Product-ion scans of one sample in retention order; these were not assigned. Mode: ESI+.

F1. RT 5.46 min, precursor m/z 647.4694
ProductMz	relative abundance
337.104	14
338.106	1
339.122	1
365.151	1
527.386	1
602.416	1
644.475	1
645.427	2
645.483	1
647.470	100

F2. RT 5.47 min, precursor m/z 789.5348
ProductMz	relative abundance
117.088	4
337.103	12
365.141	5
479.342	4
785.525	5
785.591	4
786.586	5
787.461	4
787.538	7
789.534	100

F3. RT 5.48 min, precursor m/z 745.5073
ProductMz	relative abundance
310.280	2
311.291	2
337.106	2
365.138	1
741.498	2
742.453	2
742.529	2
743.386	2
743.498	2
745.506	100

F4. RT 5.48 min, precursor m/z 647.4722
ProductMz	relative abundance
89.057	2
237.111	2
323.273	2
337.107	29
338.108	3
477.329	2
527.389	4
644.463	2
645.436	5
647.471	100

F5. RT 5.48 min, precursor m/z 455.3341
ProductMz	relative abundance
156.150	2
191.150	2
223.162	2
237.158	2
437.333	2
439.323	2
452.332	2
453.303	4
453.337	7
455.335	100

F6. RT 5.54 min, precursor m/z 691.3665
ProductMz	relative abundance
227.135	2
337.104	2
365.129	2
687.462	2
687.505	4
688.435	4
688.505	5
689.482	11
689.547	2
691.366	100

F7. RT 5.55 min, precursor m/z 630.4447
ProductMz	relative abundance
117.088	100
157.100	68
175.133	65
186.124	78
215.142	40
233.175	33
244.168	29
302.206	24
389.251	25
447.297	30

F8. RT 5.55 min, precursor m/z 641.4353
ProductMz	relative abundance
186.126	2
215.146	2
447.295	2
638.353	2
638.424	2
638.484	2
638.606	2
639.401	5
639.876	2
641.436	100

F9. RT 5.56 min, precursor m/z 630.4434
ProductMz	relative abundance
81.025	35
117.089	48
157.102	100
175.132	68
186.121	71
215.144	55
233.170	53
389.253	53
447.294	38
627.453	46

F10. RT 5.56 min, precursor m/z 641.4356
ProductMz	relative abundance
186.121	3
267.302	2
337.089	3
638.462	2
638.965	3
639.318	2
639.384	3
639.462	4
639.515	2
641.435	100

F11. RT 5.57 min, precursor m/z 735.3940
ProductMz	relative abundance
85.097	2
261.108	5
337.100	2
615.449	4
731.428	3
731.527	13
732.527	9
733.441	3
733.515	8
735.395	100

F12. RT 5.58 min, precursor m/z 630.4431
ProductMz	relative abundance
115.072	26
117.087	55
157.103	27
175.131	37
186.121	100
215.145	42
233.173	24
447.296	21
505.337	23
627.438	32

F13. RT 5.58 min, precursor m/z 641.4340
ProductMz	relative abundance
117.087	4
175.133	3
325.197	4
337.099	3
447.288	2
638.470	4
638.621	2
638.952	3
639.434	7
641.434	100

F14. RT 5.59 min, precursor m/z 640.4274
ProductMz	relative abundance
177.114	6
185.114	8
325.199	9
637.448	9
637.487	6
638.397	10
638.458	7
638.506	7
638.602	7
640.426	100

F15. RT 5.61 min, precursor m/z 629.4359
ProductMz	relative abundance
81.025	23
115.075	36
185.113	100
186.122	26
214.136	62
311.185	25
626.407	33
627.402	75
627.489	26
627.904	54

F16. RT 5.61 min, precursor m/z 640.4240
ProductMz	relative abundance
157.101	8
171.011	5
325.200	8
337.109	5
438.356	5
637.421	7
637.503	15
637.946	6
638.514	7
640.428	100

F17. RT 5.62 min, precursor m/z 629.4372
ProductMz	relative abundance
115.071	19
156.094	19
185.113	42
214.133	28
243.155	27
351.225	20
387.237	17
626.409	42
626.908	50
627.420	100

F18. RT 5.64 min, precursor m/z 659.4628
ProductMz	relative abundance
117.087	100
175.134	51
186.122	74
233.176	41
244.166	92
643.460	37
656.426	43
656.940	35
657.453	77
659.469	71

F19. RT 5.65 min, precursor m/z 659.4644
ProductMz	relative abundance
117.088	42
175.132	64
186.123	100
215.142	73
233.174	41
244.165	73
273.187	65
656.437	43
657.448	40
657.485	51

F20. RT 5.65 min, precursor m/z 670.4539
ProductMz	relative abundance
215.150	6
385.227	5
407.203	5
667.392	6
667.510	37
667.788	4
668.399	4
668.456	7
668.518	23
670.458	100

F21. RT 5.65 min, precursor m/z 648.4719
ProductMz	relative abundance
99.076	12
108.080	17
117.087	28
137.103	12
175.132	25
204.155	11
233.175	31
337.105	100
338.108	16
645.483	11

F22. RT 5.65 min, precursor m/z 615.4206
ProductMz	relative abundance
81.027	54
87.038	70
200.122	100
235.159	29
337.093	35
359.202	29
596.490	35
612.502	46
613.425	59
613.454	88

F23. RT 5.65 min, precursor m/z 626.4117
ProductMz	relative abundance
87.041	3
541.003	5
622.034	4
623.031	100
623.419	3
623.484	8
624.033	32
624.425	3
624.499	2
626.411	27

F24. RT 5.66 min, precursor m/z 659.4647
ProductMz	relative abundance
117.089	53
157.103	39
175.131	41
186.122	100
215.143	42
233.174	29
244.165	34
273.188	21
302.204	22
447.288	24

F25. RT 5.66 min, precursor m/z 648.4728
ProductMz	relative abundance
101.091	9
108.082	22
117.087	34
137.104	16
166.124	14
175.131	38
233.171	17
262.196	9
337.105	100
338.110	15

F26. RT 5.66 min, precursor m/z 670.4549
ProductMz	relative abundance
117.086	4
215.145	2
244.169	3
505.336	2
645.601	2
667.467	7
667.502	8
668.451	3
668.500	3
670.454	100

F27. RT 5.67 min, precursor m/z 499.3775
ProductMz	relative abundance
179.092	2
218.145	2
321.273	3
426.326	2
496.351	4
496.566	5
497.311	3
497.368	15
497.572	2
499.379	100

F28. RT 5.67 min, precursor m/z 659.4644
ProductMz	relative abundance
81.026	35
117.088	57
157.103	45
175.133	47
186.122	100
215.145	96
233.176	35
244.164	56
273.185	38
657.482	38

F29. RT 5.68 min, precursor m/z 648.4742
ProductMz	relative abundance
108.083	36
117.088	43
137.104	21
157.119	10
166.125	25
175.131	52
195.147	11
233.172	31
337.104	100
645.456	16

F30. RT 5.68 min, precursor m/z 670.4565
ProductMz	relative abundance
117.088	3
175.138	2
244.166	2
667.385	2
667.505	7
667.980	2
668.466	2
668.508	3
668.916	1
670.454	100

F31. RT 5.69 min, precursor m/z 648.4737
ProductMz	relative abundance
99.076	10
108.081	26
117.087	27
137.104	26
166.126	14
175.132	32
204.153	18
233.172	34
337.104	100
338.107	13

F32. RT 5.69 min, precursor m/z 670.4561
ProductMz	relative abundance
117.088	1
186.127	2
215.144	1
244.164	1
667.484	4
667.779	1
667.986	2
668.117	3
668.477	5
670.455	100

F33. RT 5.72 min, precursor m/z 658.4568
ProductMz	relative abundance
81.026	55
99.077	40
115.073	45
117.086	57
175.129	41
185.114	100
186.124	36
243.158	41
655.449	76
655.924	53

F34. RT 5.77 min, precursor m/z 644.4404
ProductMz	relative abundance
87.036	41
108.082	55
117.086	78
166.127	55
175.131	35
200.120	96
203.121	40
233.174	42
641.462	100
642.402	39

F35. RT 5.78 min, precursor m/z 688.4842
ProductMz	relative abundance
99.078	25
117.088	100
175.129	33
186.122	55
215.144	50
233.176	31
244.165	64
389.247	25
505.333	30
685.480	31

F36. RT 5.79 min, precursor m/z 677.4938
ProductMz	relative abundance
108.083	50
115.074	36
117.087	85
137.104	84
166.126	42
175.133	87
204.155	59
233.173	64
337.104	64
365.137	100

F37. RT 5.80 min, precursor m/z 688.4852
ProductMz	relative abundance
117.088	63
175.131	44
186.123	100
215.144	83
233.174	43
244.164	38
505.336	29
563.374	36
686.454	30
686.950	38

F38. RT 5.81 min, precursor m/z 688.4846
ProductMz	relative abundance
117.087	42
157.100	34
175.132	38
186.123	75
215.143	41
244.163	34
273.187	39
447.295	28
686.451	100
686.955	73

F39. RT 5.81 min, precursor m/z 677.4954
ProductMz	relative abundance
108.082	64
115.072	25
117.087	56
137.103	50
175.132	68
204.154	39
233.174	67
291.214	25
337.106	53
365.136	100

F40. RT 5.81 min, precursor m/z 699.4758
ProductMz	relative abundance
117.087	3
175.129	2
186.120	2
215.145	1
244.168	1
447.298	1
696.447	1
696.996	1
697.486	4
699.476	100

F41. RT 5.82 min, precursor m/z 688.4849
ProductMz	relative abundance
117.088	53
175.132	29
186.123	100
215.144	52
233.174	27
244.166	40
273.186	46
447.293	26
686.454	64
686.952	73

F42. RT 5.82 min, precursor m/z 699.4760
ProductMz	relative abundance
157.101	1
175.134	1
186.120	1
273.189	1
447.289	2
696.000	1
696.943	1
696.998	1
697.471	3
699.476	100

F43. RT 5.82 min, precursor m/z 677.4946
ProductMz	relative abundance
108.082	47
115.071	19
117.087	42
166.126	20
175.133	56
204.153	29
233.174	53
291.218	22
337.104	47
365.137	100

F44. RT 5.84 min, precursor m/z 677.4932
ProductMz	relative abundance
108.082	46
115.072	22
117.087	45
166.126	29
175.131	65
204.153	31
233.175	46
262.197	22
337.106	47
365.136	100

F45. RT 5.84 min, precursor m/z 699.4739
ProductMz	relative abundance
115.071	3
117.082	2
157.102	2
175.131	2
273.189	4
696.430	2
696.486	2
696.993	2
697.482	4
699.476	100

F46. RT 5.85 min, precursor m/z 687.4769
ProductMz	relative abundance
115.073	26
117.088	37
156.092	23
157.102	44
185.116	35
215.142	25
243.156	25
684.453	99
684.956	100
685.478	36

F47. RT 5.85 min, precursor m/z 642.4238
ProductMz	relative abundance
108.081	11
115.070	17
117.089	32
171.013	12
173.114	10
175.132	20
325.198	25
405.331	10
640.454	20
642.423	100

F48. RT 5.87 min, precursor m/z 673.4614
ProductMz	relative abundance
87.039	46
117.087	58
175.135	51
200.118	100
203.124	44
337.101	36
365.137	40
671.460	48
671.498	56
673.459	38

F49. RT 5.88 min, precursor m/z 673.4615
ProductMz	relative abundance
87.040	42
101.092	23
117.088	37
200.121	100
233.177	27
287.182	23
365.133	27
475.289	28
670.949	25
671.504	58

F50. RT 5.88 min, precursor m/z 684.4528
ProductMz	relative abundance
99.077	5
244.166	5
297.022	6
315.036	10
680.945	9
681.446	10
681.506	7
682.470	9
682.532	8
684.453	100

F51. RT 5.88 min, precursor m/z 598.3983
ProductMz	relative abundance
155.106	11
163.074	9
385.230	11
411.369	10
514.315	14
540.454	10
595.376	13
595.421	12
596.432	24
598.398	100

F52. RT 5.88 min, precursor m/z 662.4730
ProductMz	relative abundance
87.037	36
108.083	36
117.087	90
137.104	58
157.117	41
175.133	95
365.141	40
401.288	42
659.488	100
660.522	41

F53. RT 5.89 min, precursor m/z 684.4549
ProductMz	relative abundance
87.039	6
297.023	14
365.127	7
367.144	7
680.941	14
681.471	11
681.932	5
682.473	5
682.537	8
684.454	100

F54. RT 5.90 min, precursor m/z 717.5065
ProductMz	relative abundance
117.086	100
175.128	47
186.124	68
215.145	56
233.172	39
244.163	28
273.187	52
563.375	28
715.474	35
715.544	36

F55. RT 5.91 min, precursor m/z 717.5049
ProductMz	relative abundance
117.088	84
175.129	61
186.122	100
215.144	100
233.176	42
244.166	54
273.189	38
302.207	47
447.291	38
715.526	40

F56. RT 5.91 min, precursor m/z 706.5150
ProductMz	relative abundance
108.081	41
117.087	82
137.105	45
166.126	34
175.130	83
233.175	53
291.214	30
337.106	48
349.257	34
365.138	100

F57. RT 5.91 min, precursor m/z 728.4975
ProductMz	relative abundance
117.087	3
244.170	3
337.105	45
338.109	11
724.971	5
725.460	5
725.547	3
725.983	3
726.024	4
728.497	100

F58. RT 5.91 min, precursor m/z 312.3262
ProductMz	relative abundance
86.042	2
105.028	2
134.948	2
145.098	2
149.058	10
158.982	2
179.100	2
215.054	2
267.007	2
312.326	100

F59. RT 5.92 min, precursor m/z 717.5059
ProductMz	relative abundance
115.071	51
117.087	58
175.132	63
186.122	87
215.144	100
244.165	56
273.186	74
389.255	68
505.339	54
563.375	62

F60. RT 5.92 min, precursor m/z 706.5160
ProductMz	relative abundance
108.083	50
117.087	94
137.105	46
157.120	25
166.125	34
175.131	96
204.153	48
233.174	100
291.217	26
365.137	72

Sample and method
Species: Homo sapiens
Mass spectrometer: maXis
This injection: clinical group: healthy; material: skin
Title: DrugMetabolism
